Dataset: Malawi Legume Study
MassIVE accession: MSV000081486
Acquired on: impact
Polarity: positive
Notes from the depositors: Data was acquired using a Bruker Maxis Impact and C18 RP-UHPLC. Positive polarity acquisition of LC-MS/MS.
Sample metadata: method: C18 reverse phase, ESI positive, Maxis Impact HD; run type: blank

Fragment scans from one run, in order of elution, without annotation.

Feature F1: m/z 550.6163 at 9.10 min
109.1066 | 31
158.9688 | 80
213.1070 | 42
216.9236 | 53
236.8604 | 34
277.8944 | 36
285.8231 | 55
286.8134 | 47
298.2729 | 44
298.3495 | 100
299.3527 | 34
321.9165 | 30
337.9803 | 34
354.8022 | 45
367.9460 | 33
372.9392 | 33
385.1460 | 55
414.8058 | 30
414.8489 | 38
432.3591 | 44
440.9416 | 44
465.1511 | 50
502.8595 | 31
503.0935 | 44
504.6520 | 33
509.8204 | 31
527.1235 | 36
548.0538 | 81

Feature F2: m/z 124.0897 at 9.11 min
83.0670 | 1
84.0633 | 1
116.9752 | 2
124.0913 | 100

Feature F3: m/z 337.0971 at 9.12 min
80.9609 | 68
83.0906 | 50
85.1090 | 45
123.1247 | 95
135.0111 | 50
169.0380 | 41
184.8914 | 89
189.0990 | 50
190.9055 | 41
195.1556 | 100
291.1509 | 45
292.9812 | 36
294.2176 | 36

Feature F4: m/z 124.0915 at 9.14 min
83.0663 | 4
115.9691 | 1
124.0916 | 100

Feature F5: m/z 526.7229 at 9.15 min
90.9832 | 48
158.9612 | 7
165.0158 | 7
184.8911 | 15
188.9137 | 6
190.8744 | 12
190.9044 | 100
191.9080 | 27
192.9032 | 7
208.9111 | 13
226.9522 | 22
227.9551 | 7
233.0199 | 7
252.8802 | 24
306.8650 | 7
321.2444 | 9
326.0089 | 10
343.7700 | 7
344.7927 | 8
359.0760 | 7
359.8234 | 7
362.1539 | 9
388.8511 | 34
456.8344 | 7
524.3142 | 13
524.6070 | 16
524.9916 | 8
525.1808 | 8

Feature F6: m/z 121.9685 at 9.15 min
93.0775 | 6
96.0855 | 9
98.9568 | 4
121.9697 | 100

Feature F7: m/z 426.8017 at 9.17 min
90.9834 | 100
92.9849 | 4
162.9110 | 6
184.8933 | 11
190.9063 | 19
208.9166 | 8
216.9240 | 5
221.2204 | 5
226.9522 | 18
243.9133 | 5
252.8773 | 5
258.8136 | 5
258.8925 | 12
298.3452 | 4
310.9462 | 4
312.8318 | 14
314.0660 | 7
358.9194 | 4
362.9284 | 6
382.8907 | 5
385.2355 | 4
386.9935 | 4
396.9384 | 5
408.3850 | 6
424.4961 | 5

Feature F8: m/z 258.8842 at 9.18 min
90.9822 | 100
107.9731 | 5
135.0072 | 5
161.1009 | 6
190.9010 | 14
210.9941 | 5
212.8819 | 7
257.1107 | 5

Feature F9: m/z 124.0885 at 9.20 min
84.0612 | 1
116.9759 | 1
124.0914 | 100

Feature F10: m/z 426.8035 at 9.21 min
80.9538 | 5
90.9828 | 100
107.9697 | 7
115.0759 | 6
142.9444 | 5
146.9141 | 5
158.9741 | 11
184.8864 | 9
185.8941 | 5
190.9021 | 8
216.9229 | 7
226.9519 | 9
252.8727 | 4
258.8988 | 5
258.9567 | 6
284.8126 | 4
289.8965 | 5
301.9610 | 7
342.7673 | 5
346.7876 | 11
356.8687 | 5
425.2271 | 10
425.2727 | 4

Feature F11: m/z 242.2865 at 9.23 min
99.1229 | 10
155.9992 | 6
184.8967 | 7
210.9016 | 7
225.9988 | 6
229.9627 | 14
242.2870 | 100

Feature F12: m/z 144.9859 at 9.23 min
121.9706 | 100
123.9668 | 6
131.9650 | 12
144.9864 | 17

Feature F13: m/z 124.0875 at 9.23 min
83.0538 | 100

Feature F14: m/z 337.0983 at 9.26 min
85.1107 | 31
90.9899 | 24
111.1184 | 21
135.0080 | 19
143.0616 | 20
158.9678 | 24
159.0282 | 25
169.0352 | 100
170.0394 | 22
172.9797 | 24
198.9564 | 21
199.1861 | 29
211.0862 | 21
225.2085 | 31
253.0279 | 22
270.9808 | 18
279.1186 | 26
290.2119 | 36
314.0744 | 21
335.1844 | 18

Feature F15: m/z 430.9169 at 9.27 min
82.9518 | 5
90.9831 | 36
118.9694 | 8
150.0893 | 7
158.9670 | 30
159.9795 | 11
165.0988 | 8
168.9871 | 5
169.0362 | 7
184.8908 | 9
226.9519 | 100
262.9217 | 6
284.7824 | 5
290.0906 | 5
302.8184 | 6
319.8789 | 7
320.8633 | 5
362.9215 | 8
371.1591 | 6
373.2319 | 5
385.2216 | 5
386.9890 | 4
388.9612 | 4
428.3141 | 18
428.9516 | 5
429.2095 | 7
429.3165 | 16

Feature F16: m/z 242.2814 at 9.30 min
85.1042 | 9
95.0943 | 6
162.8945 | 5
175.9557 | 6
184.8770 | 10
201.0468 | 6
201.1032 | 6
224.1080 | 8
226.9059 | 7
239.2529 | 7
242.2850 | 100

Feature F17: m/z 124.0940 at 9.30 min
82.9510 | 1
83.0664 | 1
107.0696 | 1
115.9676 | 1
124.0919 | 100

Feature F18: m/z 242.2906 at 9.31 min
85.0997 | 5
107.9722 | 9
147.0737 | 6
169.9525 | 4
172.9761 | 5
177.0186 | 9
184.9788 | 4
226.0605 | 6
242.2894 | 100

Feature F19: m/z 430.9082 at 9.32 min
90.9809 | 24
96.9267 | 7
135.0092 | 7
138.9072 | 5
148.9656 | 8
151.0903 | 10
158.9692 | 46
175.0103 | 6
184.8919 | 8
226.8756 | 5
226.9218 | 11
226.9556 | 100
227.9540 | 5
228.9585 | 5
235.2512 | 5
266.0957 | 6
294.9446 | 6
298.3425 | 6
304.9873 | 6
319.3040 | 8
320.8687 | 12
361.0086 | 6
362.9602 | 6
371.1674 | 6
375.2890 | 5
382.8412 | 7
427.2918 | 5
429.2797 | 19

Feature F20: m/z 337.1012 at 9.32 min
135.0080 | 7
169.0418 | 15
182.9009 | 12
200.9504 | 13
252.8504 | 7
278.1440 | 8
337.1051 | 100

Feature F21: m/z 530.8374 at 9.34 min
90.9813 | 20
91.9918 | 10
158.9687 | 39
184.8932 | 11
190.9048 | 16
192.9109 | 5
200.9419 | 6
226.9544 | 100
227.9525 | 12
239.0127 | 6
244.9539 | 7
284.8183 | 6
294.9400 | 14
300.8997 | 7
301.0091 | 5
302.8219 | 5
327.2248 | 7
329.8193 | 6
330.2158 | 5
362.9298 | 9
365.0459 | 6
378.9956 | 5
397.0273 | 6
402.3650 | 7
443.4010 | 6
447.9135 | 5
461.0843 | 6
489.8192 | 5

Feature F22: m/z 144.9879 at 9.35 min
121.9459 | 5
121.9711 | 100
131.9647 | 12
144.9862 | 30

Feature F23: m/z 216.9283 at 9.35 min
80.9512 | 100
90.9815 | 90
148.9350 | 63
148.9834 | 50
174.9574 | 40
175.0605 | 52

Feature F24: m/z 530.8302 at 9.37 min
90.9817 | 29
97.0267 | 5
107.9715 | 5
158.9684 | 26
159.9722 | 6
190.9043 | 9
226.8843 | 7
226.9536 | 100
229.0409 | 4
241.0116 | 5
245.0721 | 5
264.1878 | 5
275.9538 | 6
284.8199 | 7
294.9393 | 4
296.8558 | 7
348.9820 | 5
352.8213 | 7
362.9315 | 5
394.9344 | 5
465.7295 | 5

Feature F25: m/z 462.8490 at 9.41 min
90.9817 | 41
158.9397 | 4
158.9675 | 40
182.9039 | 5
190.9080 | 5
226.9532 | 100
226.9945 | 5
362.1033 | 4

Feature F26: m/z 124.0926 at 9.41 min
83.0662 | 2
124.0913 | 100

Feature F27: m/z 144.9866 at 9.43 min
121.9457 | 6
121.9704 | 100
123.9702 | 5
131.9650 | 11
144.9860 | 26

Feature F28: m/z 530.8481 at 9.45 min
80.9540 | 9
90.9824 | 39
129.9898 | 5
158.9682 | 32
190.9081 | 4
191.9070 | 5
226.9182 | 11
226.9535 | 100
326.8830 | 4

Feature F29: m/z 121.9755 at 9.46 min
81.0494 | 83
83.0674 | 100

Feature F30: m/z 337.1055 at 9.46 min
85.0719 | 9
121.0973 | 8
136.0099 | 6
184.0882 | 7
184.8918 | 7
223.1301 | 7
260.8753 | 6
269.1337 | 5
269.9549 | 5
270.9823 | 7
334.9029 | 5
337.1051 | 100

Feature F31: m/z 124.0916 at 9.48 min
83.0673 | 2
84.0696 | 1
115.9706 | 1
124.0909 | 100

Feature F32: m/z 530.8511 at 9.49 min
90.9830 | 25
158.9672 | 19
184.8907 | 7
190.9060 | 7
226.9529 | 100
294.9363 | 6
388.2772 | 4

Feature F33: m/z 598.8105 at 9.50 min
87.9814 | 23
90.9814 | 39
140.9796 | 9
156.9915 | 9
158.9477 | 15
158.9694 | 44
174.9839 | 13
212.9731 | 8
226.9561 | 100
227.9582 | 13
229.0054 | 7
252.8808 | 8
259.8930 | 10
284.7802 | 8
285.0051 | 13
292.9348 | 7
294.9394 | 19
310.3376 | 11
311.3075 | 7
318.8135 | 9
328.8992 | 19
362.9244 | 30
394.8836 | 10
430.9194 | 27
431.9383 | 8
433.0046 | 10
530.9983 | 13
595.5267 | 13

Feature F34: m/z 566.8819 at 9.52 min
90.9833 | 13
158.9692 | 23
163.0029 | 13
175.0312 | 5
190.8977 | 6
190.9327 | 7
226.8996 | 8
226.9538 | 100
227.9574 | 9
233.9159 | 5
245.0761 | 6
260.9494 | 6
294.9405 | 12
299.3033 | 6
352.8021 | 9
354.8015 | 9
362.8625 | 6
362.9279 | 48
362.9981 | 6
363.9401 | 7
364.4415 | 6
376.8326 | 7
430.9211 | 15
431.8821 | 7
499.0642 | 6
563.8591 | 7
564.2325 | 6
565.0134 | 8

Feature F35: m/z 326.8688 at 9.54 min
90.9826 | 100
158.9688 | 31
190.9041 | 12
208.9189 | 4

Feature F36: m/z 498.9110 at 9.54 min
90.9789 | 7
107.9722 | 6
123.1193 | 4
158.9686 | 53
159.8300 | 5
159.9670 | 6
184.8900 | 9
226.9106 | 7
226.9505 | 100
227.9635 | 6
228.9552 | 4
247.0187 | 4
251.1273 | 7
252.8844 | 8
265.9618 | 5
283.8203 | 6
284.8052 | 5
285.8083 | 4
292.9830 | 4
316.8638 | 7
330.9868 | 4
362.9280 | 21
363.0871 | 6
383.1443 | 5
416.9939 | 5
429.0913 | 5
457.1812 | 6
497.2884 | 7

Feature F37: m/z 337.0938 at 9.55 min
86.0528 | 58
118.0524 | 40
132.9929 | 58
135.0091 | 43
223.1850 | 78
269.0811 | 65
271.9836 | 55
303.3047 | 100

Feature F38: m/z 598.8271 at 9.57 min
90.9818 | 26
129.9920 | 9
158.9666 | 48
161.0281 | 7
191.9124 | 8
200.9620 | 9
210.0199 | 14
226.9531 | 100
227.9550 | 12
250.8974 | 7
257.9057 | 8
259.8887 | 9
284.2808 | 8
294.9411 | 22
298.8915 | 6
303.8199 | 7
311.2986 | 9
362.9256 | 63
398.8616 | 7
430.8231 | 7
430.9142 | 21
462.8711 | 14
470.9686 | 6
532.9763 | 6
533.2582 | 7
561.0524 | 9
596.3602 | 8
596.8861 | 7

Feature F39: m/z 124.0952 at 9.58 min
82.0712 | 2
83.0694 | 1
116.9772 | 1
124.0916 | 100

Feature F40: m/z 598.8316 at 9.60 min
90.9836 | 48
158.9678 | 51
169.0311 | 12
186.9122 | 8
198.9969 | 8
200.9324 | 13
216.9259 | 6
226.9533 | 100
227.9561 | 9
240.9824 | 8
247.0415 | 7
256.9659 | 6
268.9953 | 8
294.9328 | 8
312.3029 | 7
362.8806 | 10
362.9271 | 35
394.9003 | 7
412.9025 | 7
430.9225 | 24
460.8744 | 6
461.1009 | 7
504.9261 | 8
531.3690 | 7
555.9806 | 8
595.4818 | 7
597.0892 | 9
597.3013 | 6

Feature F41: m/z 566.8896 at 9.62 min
90.9827 | 25
158.9730 | 14
184.8732 | 8
190.9044 | 9
213.9616 | 7
226.9545 | 100
266.9086 | 9
282.2818 | 12
282.7967 | 7
284.7896 | 7
294.9379 | 23
295.9457 | 14
298.3421 | 7
299.3120 | 9
303.1649 | 8
311.3088 | 9
330.9896 | 7
334.8817 | 8
362.8425 | 10
362.9303 | 27
363.9349 | 9
400.8033 | 11
430.8640 | 8
430.9170 | 21
432.9056 | 7
432.9756 | 10
434.9389 | 7
564.6038 | 7

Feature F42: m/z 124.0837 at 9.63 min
83.0654 | 100
99.8541 | 50
118.9685 | 63

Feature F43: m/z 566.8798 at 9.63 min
90.9835 | 19
107.9714 | 6
132.9745 | 8
148.9415 | 7
158.9695 | 36
174.9505 | 7
226.9529 | 100
227.9561 | 7
249.1820 | 6
265.9596 | 6
282.2794 | 11
294.9389 | 6
310.2757 | 8
310.3037 | 6
310.3721 | 8
327.3356 | 7
358.0891 | 8
362.9331 | 55
367.2173 | 8
430.9172 | 23
431.8723 | 9
431.9141 | 7
453.8743 | 9
457.2303 | 6
519.8895 | 7
520.0010 | 6
564.6174 | 6
565.0206 | 9

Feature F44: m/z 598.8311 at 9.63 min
90.9805 | 22
101.1004 | 5
158.9709 | 43
160.9664 | 6
175.0339 | 5
200.9533 | 7
226.9126 | 6
226.9549 | 100
227.0253 | 11
243.0762 | 7
259.8956 | 9
279.8891 | 6
362.9314 | 30
366.1109 | 6
412.8274 | 6
427.8931 | 6
428.8058 | 6
460.8608 | 6
462.9962 | 8
465.1433 | 7
504.9181 | 6
532.9947 | 9
555.2314 | 10
572.9611 | 6
595.3808 | 6
596.6046 | 12
596.8997 | 9
597.0150 | 6

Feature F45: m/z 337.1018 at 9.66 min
132.9944 | 9
150.9790 | 6
152.0134 | 5
156.1460 | 6
190.9051 | 3
203.0704 | 3
208.9593 | 4
214.0832 | 4
235.1440 | 5
254.9861 | 4
257.2496 | 6
267.1158 | 6
268.9984 | 9
270.9583 | 4
297.0522 | 4
319.1125 | 3
335.2369 | 6
337.1059 | 100

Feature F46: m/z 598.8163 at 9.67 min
90.9823 | 7
147.1218 | 5
158.9679 | 32
200.9601 | 6
226.9528 | 100
227.9579 | 15
229.0040 | 5
256.8981 | 8
267.1227 | 5
294.9401 | 31
295.1086 | 5
317.1358 | 5
324.8988 | 6
336.9265 | 5
346.2853 | 5
352.7964 | 12
362.9264 | 48
392.8941 | 5
396.8943 | 6
420.7876 | 6
429.8889 | 5
430.9099 | 25
431.8677 | 11
451.1426 | 6
462.9126 | 7
464.0859 | 5
541.0159 | 5
596.8718 | 5

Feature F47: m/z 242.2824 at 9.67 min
107.9485 | 28
107.9746 | 100
133.9818 | 23
185.8995 | 25
213.9765 | 22

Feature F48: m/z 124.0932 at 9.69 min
83.0660 | 3
124.0915 | 100

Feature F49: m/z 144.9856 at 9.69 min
121.9704 | 100
123.9690 | 7
131.9660 | 11
144.9867 | 20

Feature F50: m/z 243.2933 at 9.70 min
107.9723 | 100
109.0795 | 18
156.1031 | 28
158.0147 | 22
175.0356 | 29
177.0495 | 19
198.9581 | 17
202.1100 | 23
241.1094 | 21

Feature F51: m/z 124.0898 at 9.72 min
83.0671 | 3
124.0912 | 100
